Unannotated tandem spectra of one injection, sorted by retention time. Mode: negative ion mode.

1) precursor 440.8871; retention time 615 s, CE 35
<peaks>
m/z=174.955, h=1000
m/z=304.913, h=840
m/z=146.960, h=329
m/z=200.199, h=29
m/z=278.165, h=27
m/z=72.104, h=27
m/z=108.983, h=25
</peaks>

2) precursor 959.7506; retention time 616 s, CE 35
<peaks>
m/z=823.582, h=1000
m/z=544.627, h=841
m/z=746.168, h=830
m/z=316.677, h=811
m/z=811.575, h=791
m/z=420.012, h=788
m/z=773.394, h=747
m/z=556.327, h=733
m/z=249.131, h=727
m/z=142.072, h=720
m/z=194.035, h=711
m/z=265.246, h=695
m/z=186.213, h=678
m/z=226.200, h=635
</peaks>

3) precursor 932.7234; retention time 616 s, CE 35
<peaks>
m/z=796.558, h=1000
m/z=827.671, h=525
m/z=513.331, h=489
m/z=222.907, h=413
m/z=136.872, h=409
m/z=195.041, h=385
m/z=121.843, h=281
m/z=113.861, h=274
</peaks>

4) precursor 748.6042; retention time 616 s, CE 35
<peaks>
m/z=517.592, h=1000
m/z=445.407, h=877
m/z=112.985, h=860
m/z=260.823, h=774
m/z=170.183, h=704
m/z=237.779, h=665
m/z=127.889, h=544
m/z=122.074, h=523
</peaks>

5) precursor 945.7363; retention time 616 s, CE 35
<peaks>
m/z=697.934, h=1000
m/z=610.388, h=980
m/z=471.651, h=956
m/z=284.058, h=917
m/z=284.305, h=858
m/z=166.994, h=845
m/z=163.075, h=762
</peaks>

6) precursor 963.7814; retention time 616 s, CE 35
<peaks>
m/z=795.559, h=1000
m/z=315.906, h=595
m/z=642.109, h=564
m/z=404.114, h=556
m/z=795.377, h=542
m/z=309.322, h=511
m/z=297.251, h=464
m/z=146.155, h=421
m/z=118.109, h=316
m/z=98.102, h=266
</peaks>

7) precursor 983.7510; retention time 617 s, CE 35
<peaks>
m/z=937.671, h=1000
m/z=323.710, h=780
m/z=672.959, h=753
m/z=260.156, h=708
m/z=485.787, h=698
m/z=230.834, h=669
m/z=450.373, h=667
m/z=334.669, h=658
m/z=326.144, h=654
m/z=571.665, h=653
m/z=235.767, h=620
m/z=152.108, h=589
m/z=159.126, h=543
m/z=100.040, h=491
</peaks>

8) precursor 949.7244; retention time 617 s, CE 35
<peaks>
m/z=805.782, h=1000
m/z=453.993, h=843
m/z=777.055, h=798
m/z=427.391, h=797
m/z=413.323, h=726
m/z=166.809, h=697
m/z=171.020, h=692
m/z=102.051, h=504
</peaks>

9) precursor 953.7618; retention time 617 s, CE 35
<peaks>
m/z=908.643, h=1000
m/z=776.547, h=225
m/z=689.502, h=39
m/z=255.232, h=37
m/z=281.247, h=37
m/z=908.539, h=35
m/z=801.567, h=33
m/z=604.809, h=25
m/z=877.965, h=23
m/z=100.963, h=22
m/z=573.297, h=21
m/z=269.876, h=21
</peaks>

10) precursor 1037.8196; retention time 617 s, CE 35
<peaks>
m/z=330.820, h=1000
m/z=554.774, h=851
m/z=283.035, h=820
m/z=789.174, h=801
m/z=264.050, h=780
m/z=502.768, h=768
m/z=363.995, h=745
m/z=300.687, h=734
m/z=341.985, h=682
m/z=159.950, h=658
m/z=162.913, h=589
m/z=109.086, h=453
m/z=113.100, h=428
m/z=107.031, h=405
</peaks>

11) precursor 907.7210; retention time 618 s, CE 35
<peaks>
m/z=463.414, h=1000
m/z=256.166, h=918
m/z=778.896, h=869
m/z=628.321, h=850
m/z=135.170, h=636
m/z=152.935, h=625
m/z=111.118, h=617
</peaks>

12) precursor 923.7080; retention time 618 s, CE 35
<peaks>
m/z=877.706, h=1000
m/z=744.608, h=638
m/z=641.687, h=527
m/z=723.338, h=513
m/z=743.609, h=506
m/z=562.002, h=502
m/z=582.216, h=492
m/z=643.647, h=410
m/z=231.101, h=406
m/z=339.302, h=396
m/z=234.205, h=390
m/z=304.160, h=388
m/z=204.182, h=368
m/z=110.035, h=262
</peaks>

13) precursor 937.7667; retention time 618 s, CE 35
<peaks>
m/z=891.620, h=1000
m/z=759.524, h=103
m/z=855.678, h=47
m/z=608.951, h=46
m/z=433.287, h=44
m/z=287.065, h=44
m/z=296.923, h=38
m/z=386.804, h=37
m/z=139.158, h=30
m/z=122.114, h=25
</peaks>

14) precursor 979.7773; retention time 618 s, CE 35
<peaks>
m/z=933.667, h=1000
m/z=801.570, h=153
m/z=281.247, h=129
m/z=903.618, h=86
m/z=339.866, h=69
m/z=288.013, h=65
m/z=579.860, h=61
m/z=386.026, h=60
m/z=245.901, h=59
m/z=572.296, h=58
m/z=264.786, h=58
m/z=142.132, h=53
m/z=163.900, h=53
m/z=144.051, h=45
</peaks>

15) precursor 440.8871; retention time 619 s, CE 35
<peaks>
m/z=174.955, h=1000
m/z=304.913, h=928
m/z=146.960, h=339
m/z=249.724, h=34
m/z=125.077, h=31
m/z=345.186, h=30
m/z=102.123, h=30
</peaks>

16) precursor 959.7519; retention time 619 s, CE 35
<peaks>
m/z=281.247, h=1000
m/z=293.211, h=843
m/z=913.758, h=836
m/z=510.348, h=748
m/z=642.238, h=688
m/z=272.717, h=645
m/z=242.819, h=599
m/z=107.870, h=495
m/z=109.076, h=448
m/z=103.918, h=363
</peaks>

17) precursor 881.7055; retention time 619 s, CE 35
<peaks>
m/z=835.657, h=1000
m/z=703.559, h=729
m/z=745.609, h=459
m/z=744.605, h=289
m/z=834.661, h=260
m/z=743.607, h=255
m/z=700.576, h=220
m/z=155.170, h=216
m/z=202.776, h=202
m/z=132.876, h=190
m/z=296.934, h=189
m/z=141.160, h=171
m/z=107.991, h=116
</peaks>

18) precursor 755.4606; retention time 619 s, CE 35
<peaks>
m/z=577.357, h=1000
m/z=709.454, h=915
m/z=619.404, h=580
m/z=550.113, h=66
m/z=247.155, h=57
m/z=406.472, h=57
m/z=315.811, h=55
m/z=596.511, h=52
m/z=509.364, h=49
m/z=492.284, h=49
m/z=307.960, h=48
m/z=239.955, h=45
m/z=210.149, h=45
m/z=158.876, h=42
</peaks>

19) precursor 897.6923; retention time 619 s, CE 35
<peaks>
m/z=851.575, h=1000
m/z=297.201, h=233
m/z=545.100, h=213
m/z=520.836, h=203
m/z=198.847, h=181
m/z=120.035, h=136
m/z=118.837, h=122
m/z=111.854, h=111
m/z=113.042, h=105
m/z=97.109, h=103
</peaks>

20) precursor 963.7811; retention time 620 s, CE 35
<peaks>
m/z=795.562, h=1000
m/z=572.019, h=685
m/z=372.429, h=666
m/z=286.844, h=649
m/z=525.475, h=620
m/z=465.114, h=611
m/z=283.288, h=599
m/z=580.927, h=579
m/z=713.730, h=572
m/z=347.181, h=559
m/z=234.163, h=551
m/z=219.232, h=500
m/z=155.852, h=470
m/z=124.945, h=414
</peaks>

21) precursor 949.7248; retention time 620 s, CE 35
<peaks>
m/z=886.498, h=1000
m/z=658.349, h=927
m/z=694.385, h=883
m/z=766.624, h=862
m/z=772.929, h=854
m/z=706.335, h=854
m/z=773.633, h=843
m/z=587.027, h=837
m/z=767.390, h=835
m/z=734.828, h=823
m/z=160.868, h=756
m/z=129.119, h=635
m/z=104.142, h=455
</peaks>

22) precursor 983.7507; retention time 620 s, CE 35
<peaks>
m/z=937.681, h=1000
m/z=239.797, h=577
m/z=459.712, h=526
m/z=284.102, h=523
m/z=211.942, h=501
m/z=196.964, h=489
m/z=122.006, h=480
m/z=153.997, h=437
m/z=173.873, h=432
m/z=119.878, h=420
m/z=143.836, h=406
m/z=160.056, h=389
m/z=123.879, h=361
m/z=121.159, h=347
</peaks>

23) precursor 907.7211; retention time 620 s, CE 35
<peaks>
m/z=862.630, h=1000
m/z=367.293, h=450
m/z=692.636, h=442
m/z=615.254, h=409
m/z=737.430, h=409
m/z=570.605, h=405
m/z=338.741, h=397
m/z=207.105, h=385
m/z=384.190, h=381
m/z=222.191, h=377
m/z=360.048, h=372
m/z=163.043, h=341
m/z=119.895, h=294
m/z=129.061, h=290
</peaks>

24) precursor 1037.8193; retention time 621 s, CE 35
<peaks>
m/z=173.402, h=1000
m/z=173.411, h=785
m/z=738.324, h=113
m/z=289.513, h=111
m/z=262.027, h=97
m/z=276.689, h=96
m/z=254.496, h=94
m/z=119.390, h=84
m/z=114.573, h=70
m/z=103.538, h=62
</peaks>

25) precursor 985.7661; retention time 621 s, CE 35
<peaks>
m/z=357.160, h=1000
m/z=353.724, h=867
m/z=939.646, h=825
m/z=901.943, h=794
m/z=281.246, h=782
m/z=168.140, h=685
m/z=168.149, h=670
m/z=289.977, h=632
m/z=140.884, h=563
m/z=127.974, h=560
m/z=142.165, h=512
m/z=121.842, h=478
</peaks>

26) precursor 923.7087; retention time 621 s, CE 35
<peaks>
m/z=745.608, h=1000
m/z=877.700, h=817
m/z=464.458, h=383
m/z=376.096, h=371
m/z=185.979, h=368
m/z=303.805, h=355
m/z=179.903, h=341
</peaks>

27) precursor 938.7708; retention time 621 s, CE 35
<peaks>
m/z=892.622, h=1000
m/z=760.526, h=100
m/z=536.007, h=50
m/z=675.721, h=48
m/z=323.665, h=47
m/z=399.372, h=47
m/z=239.001, h=44
m/z=153.122, h=39
m/z=163.092, h=37
m/z=130.921, h=36
m/z=150.984, h=35
m/z=97.856, h=31
m/z=108.004, h=30
m/z=96.893, h=27
</peaks>

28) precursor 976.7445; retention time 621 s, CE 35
<peaks>
m/z=946.663, h=1000
m/z=446.083, h=954
m/z=246.999, h=860
m/z=250.865, h=824
m/z=115.078, h=675
m/z=110.985, h=584
m/z=114.873, h=540
m/z=99.077, h=434
m/z=100.949, h=432
</peaks>

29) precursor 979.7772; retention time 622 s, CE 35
<peaks>
m/z=933.667, h=1000
m/z=281.248, h=136
m/z=801.572, h=115
m/z=451.982, h=53
m/z=951.651, h=52
m/z=461.562, h=51
m/z=555.713, h=49
m/z=785.045, h=45
m/z=328.995, h=44
m/z=278.765, h=43
m/z=140.996, h=35
m/z=136.856, h=30
m/z=99.083, h=24
</peaks>

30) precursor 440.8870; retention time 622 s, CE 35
<peaks>
m/z=174.955, h=1000
m/z=304.912, h=931
m/z=146.960, h=388
m/z=273.278, h=39
m/z=385.247, h=36
m/z=301.174, h=34
m/z=190.110, h=33
m/z=309.863, h=31
m/z=190.121, h=31
</peaks>

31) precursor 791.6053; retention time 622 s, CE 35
<peaks>
m/z=745.599, h=1000
m/z=655.549, h=983
m/z=627.519, h=435
m/z=699.556, h=172
m/z=745.399, h=83
m/z=703.294, h=77
m/z=609.506, h=77
m/z=491.461, h=74
m/z=364.658, h=71
m/z=390.141, h=70
m/z=746.472, h=69
m/z=455.277, h=66
m/z=292.007, h=64
m/z=205.075, h=63
</peaks>

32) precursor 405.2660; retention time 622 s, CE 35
<peaks>
m/z=332.268, h=1000
m/z=331.266, h=109
m/z=360.264, h=90
m/z=314.258, h=70
m/z=274.715, h=42
m/z=216.786, h=41
m/z=89.900, h=39
m/z=76.003, h=38
m/z=198.139, h=38
m/z=130.973, h=37
m/z=101.022, h=36
m/z=77.978, h=35
m/z=127.863, h=33
</peaks>

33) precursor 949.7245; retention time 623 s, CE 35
<peaks>
m/z=281.247, h=1000
m/z=553.317, h=672
m/z=537.459, h=572
m/z=214.850, h=556
m/z=650.762, h=539
m/z=418.080, h=529
m/z=342.243, h=502
m/z=892.403, h=495
m/z=912.530, h=494
m/z=144.948, h=444
</peaks>

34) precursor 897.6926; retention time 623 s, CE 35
<peaks>
m/z=851.576, h=1000
m/z=294.753, h=292
m/z=650.547, h=264
m/z=566.078, h=244
m/z=142.116, h=226
m/z=168.872, h=206
m/z=129.890, h=175
m/z=113.962, h=147
</peaks>

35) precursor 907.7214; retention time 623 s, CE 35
<peaks>
m/z=862.630, h=1000
m/z=327.995, h=369
m/z=631.774, h=360
m/z=437.663, h=354
m/z=644.978, h=337
m/z=688.173, h=336
m/z=170.831, h=320
m/z=141.158, h=313
m/z=135.833, h=258
m/z=145.031, h=257
m/z=131.925, h=252
m/z=93.936, h=191
m/z=93.131, h=169
m/z=95.010, h=160
</peaks>

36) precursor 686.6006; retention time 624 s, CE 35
<peaks>
m/z=508.324, h=1000
m/z=640.421, h=721
m/z=480.293, h=161
m/z=517.289, h=157
m/z=684.528, h=154
m/z=149.162, h=142
m/z=400.394, h=141
m/z=116.852, h=138
m/z=284.308, h=129
m/z=139.871, h=128
m/z=137.978, h=127
m/z=125.023, h=126
m/z=170.821, h=122
m/z=166.153, h=121
</peaks>

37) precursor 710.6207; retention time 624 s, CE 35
<peaks>
m/z=446.706, h=1000
m/z=424.452, h=895
m/z=281.158, h=870
m/z=296.801, h=861
m/z=544.527, h=851
m/z=257.306, h=843
</peaks>

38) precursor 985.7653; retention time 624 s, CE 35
<peaks>
m/z=939.636, h=1000
m/z=959.615, h=635
m/z=484.021, h=547
m/z=281.247, h=508
m/z=171.209, h=473
m/z=319.372, h=460
m/z=202.166, h=431
m/z=270.231, h=427
m/z=164.925, h=395
m/z=165.942, h=355
m/z=144.149, h=339
</peaks>

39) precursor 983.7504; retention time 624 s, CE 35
<peaks>
m/z=937.668, h=1000
m/z=255.753, h=408
m/z=172.052, h=338
m/z=246.023, h=334
</peaks>

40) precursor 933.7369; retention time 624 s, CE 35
<peaks>
m/z=255.231, h=1000
m/z=281.247, h=903
m/z=293.211, h=628
m/z=493.686, h=186
m/z=598.179, h=177
m/z=164.873, h=157
m/z=146.858, h=155
m/z=203.844, h=152
m/z=214.212, h=151
m/z=161.001, h=139
m/z=162.121, h=130
m/z=142.005, h=125
m/z=103.884, h=102
</peaks>

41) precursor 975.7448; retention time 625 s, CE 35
<peaks>
m/z=594.075, h=1000
m/z=631.029, h=903
m/z=575.706, h=860
m/z=408.054, h=847
m/z=156.964, h=777
m/z=481.265, h=774
m/z=169.142, h=742
m/z=240.173, h=730
m/z=169.012, h=729
m/z=238.854, h=704
m/z=145.959, h=600
m/z=147.153, h=565
m/z=109.903, h=537
</peaks>

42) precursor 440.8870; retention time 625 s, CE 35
<peaks>
m/z=174.955, h=1000
m/z=304.913, h=994
m/z=146.960, h=395
m/z=176.902, h=51
m/z=254.246, h=51
m/z=226.764, h=47
m/z=74.942, h=45
m/z=438.758, h=44
m/z=188.956, h=44
m/z=255.808, h=43
m/z=310.257, h=41
m/z=223.817, h=40
m/z=397.791, h=39
m/z=73.974, h=36
</peaks>

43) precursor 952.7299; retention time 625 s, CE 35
<peaks>
m/z=572.323, h=1000
m/z=448.261, h=868
m/z=589.946, h=858
m/z=242.112, h=821
m/z=341.069, h=808
m/z=196.775, h=679
m/z=109.015, h=600
m/z=134.151, h=587
m/z=103.017, h=503
</peaks>

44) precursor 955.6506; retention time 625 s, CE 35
<peaks>
m/z=909.645, h=1000
m/z=777.543, h=321
m/z=819.581, h=158
m/z=802.572, h=57
m/z=776.546, h=54
m/z=891.625, h=44
m/z=761.502, h=39
m/z=759.526, h=32
m/z=697.104, h=29
m/z=533.853, h=28
m/z=586.256, h=26
m/z=235.145, h=25
m/z=101.074, h=22
m/z=116.096, h=21
</peaks>

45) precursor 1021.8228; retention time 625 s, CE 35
<peaks>
m/z=276.915, h=1000
m/z=205.860, h=935
m/z=480.738, h=920
m/z=153.834, h=900
m/z=228.891, h=888
m/z=163.897, h=873
m/z=151.190, h=852
m/z=198.204, h=826
m/z=212.240, h=812
m/z=171.830, h=728
m/z=170.793, h=686
m/z=144.997, h=669
m/z=103.010, h=585
m/z=101.884, h=582
</peaks>

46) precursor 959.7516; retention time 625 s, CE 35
<peaks>
m/z=281.247, h=1000
m/z=293.211, h=386
m/z=634.297, h=110
m/z=381.904, h=100
m/z=177.127, h=100
m/z=633.374, h=93
m/z=303.242, h=92
m/z=611.840, h=90
m/z=186.971, h=84
m/z=224.834, h=81
m/z=148.817, h=74
m/z=152.034, h=74
</peaks>

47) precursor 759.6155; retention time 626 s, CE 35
<peaks>
m/z=627.519, h=1000
m/z=759.614, h=382
m/z=112.985, h=214
m/z=713.456, h=214
m/z=454.180, h=162
m/z=533.060, h=161
m/z=161.086, h=153
m/z=624.021, h=150
m/z=258.197, h=147
m/z=623.410, h=134
m/z=116.981, h=111
m/z=122.024, h=105
m/z=129.038, h=101
m/z=107.855, h=79
</peaks>

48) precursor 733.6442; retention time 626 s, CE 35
<peaks>
m/z=687.576, h=1000
m/z=627.518, h=913
m/z=648.627, h=276
m/z=687.432, h=191
m/z=555.333, h=117
m/z=84.008, h=93
m/z=392.386, h=84
m/z=506.052, h=80
m/z=173.131, h=73
m/z=456.451, h=70
m/z=669.566, h=69
m/z=223.099, h=68
m/z=235.012, h=65
m/z=143.078, h=50
</peaks>

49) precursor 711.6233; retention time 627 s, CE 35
<peaks>
m/z=173.409, h=1000
m/z=173.400, h=313
m/z=106.615, h=86
m/z=99.084, h=83
m/z=160.260, h=82
m/z=487.759, h=81
m/z=671.457, h=77
m/z=435.631, h=73
m/z=84.577, h=72
m/z=133.245, h=69
m/z=104.661, h=67
</peaks>

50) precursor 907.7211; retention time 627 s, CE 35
<peaks>
m/z=853.664, h=1000
m/z=538.310, h=970
m/z=862.627, h=965
m/z=540.688, h=880
m/z=735.832, h=873
m/z=599.848, h=848
m/z=129.068, h=615
m/z=106.894, h=503
m/z=97.931, h=434
</peaks>

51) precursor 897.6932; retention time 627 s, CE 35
<peaks>
m/z=851.574, h=1000
m/z=888.770, h=308
m/z=380.115, h=260
m/z=814.428, h=250
m/z=721.552, h=246
m/z=829.212, h=239
m/z=312.934, h=234
m/z=273.040, h=228
m/z=259.150, h=226
m/z=215.023, h=221
m/z=320.039, h=216
m/z=357.343, h=211
m/z=258.897, h=205
m/z=186.098, h=195
</peaks>

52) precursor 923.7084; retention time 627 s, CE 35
<peaks>
m/z=745.607, h=1000
m/z=877.704, h=903
m/z=743.609, h=624
m/z=827.984, h=310
m/z=398.303, h=306
m/z=744.611, h=292
m/z=362.717, h=290
m/z=631.484, h=283
m/z=363.215, h=281
m/z=281.244, h=261
m/z=301.175, h=258
m/z=482.827, h=255
m/z=142.097, h=195
m/z=119.883, h=168
</peaks>

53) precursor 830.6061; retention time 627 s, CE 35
<peaks>
m/z=112.985, h=1000
m/z=593.221, h=558
m/z=538.213, h=473
m/z=590.979, h=452
m/z=419.067, h=447
m/z=442.787, h=423
m/z=289.008, h=413
m/z=145.144, h=372
m/z=127.889, h=299
</peaks>

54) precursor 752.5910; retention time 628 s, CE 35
<peaks>
m/z=706.501, h=1000
m/z=370.857, h=766
m/z=232.975, h=750
m/z=640.133, h=747
m/z=416.040, h=722
m/z=102.956, h=668
m/z=207.244, h=627
m/z=324.794, h=622
m/z=151.922, h=617
m/z=112.883, h=472
m/z=89.071, h=342
</peaks>

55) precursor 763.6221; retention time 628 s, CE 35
<peaks>
m/z=627.518, h=1000
m/z=717.568, h=423
m/z=701.537, h=76
m/z=699.558, h=37
m/z=112.985, h=35
m/z=609.507, h=31
</peaks>

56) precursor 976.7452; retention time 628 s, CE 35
<peaks>
m/z=557.766, h=1000
m/z=644.162, h=996
m/z=892.762, h=940
m/z=286.902, h=932
m/z=148.866, h=740
m/z=134.133, h=660
m/z=113.059, h=603
m/z=106.865, h=530
</peaks>

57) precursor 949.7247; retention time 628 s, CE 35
<peaks>
m/z=281.247, h=1000
m/z=293.211, h=968
m/z=771.635, h=522
m/z=420.036, h=502
m/z=412.346, h=498
m/z=820.648, h=489
m/z=515.085, h=488
m/z=919.931, h=485
m/z=915.678, h=481
m/z=279.105, h=437
m/z=376.129, h=436
m/z=169.208, h=364
m/z=123.101, h=285
m/z=119.130, h=284
</peaks>

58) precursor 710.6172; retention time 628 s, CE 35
<peaks>
m/z=389.249, h=1000
m/z=223.787, h=943
m/z=141.902, h=899
m/z=557.267, h=855
m/z=110.977, h=828
m/z=126.145, h=800
m/z=264.006, h=781
</peaks>

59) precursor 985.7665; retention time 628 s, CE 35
<peaks>
m/z=505.799, h=1000
m/z=910.918, h=991
m/z=973.918, h=943
m/z=543.892, h=899
m/z=900.940, h=898
m/z=267.865, h=782
m/z=183.021, h=733
m/z=128.942, h=636
m/z=125.123, h=564
</peaks>

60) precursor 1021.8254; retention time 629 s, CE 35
<peaks>
m/z=981.711, h=1000
m/z=454.894, h=973
m/z=974.552, h=870
m/z=349.096, h=867
m/z=978.779, h=824
m/z=395.729, h=813
m/z=641.303, h=772
m/z=255.139, h=758
m/z=240.810, h=756
m/z=178.804, h=756
m/z=260.021, h=746
m/z=149.160, h=694
m/z=128.058, h=620
m/z=142.055, h=562
</peaks>

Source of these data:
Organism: Homo sapiens
Mass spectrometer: Obitrap ID-X Tribrid
Decomposition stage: Skeletonised
Method: HILIC, negative ESI, metabolomics
Material: tibial bone
Clinical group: deceased body donor
Time: 872 days post-mortem
Title: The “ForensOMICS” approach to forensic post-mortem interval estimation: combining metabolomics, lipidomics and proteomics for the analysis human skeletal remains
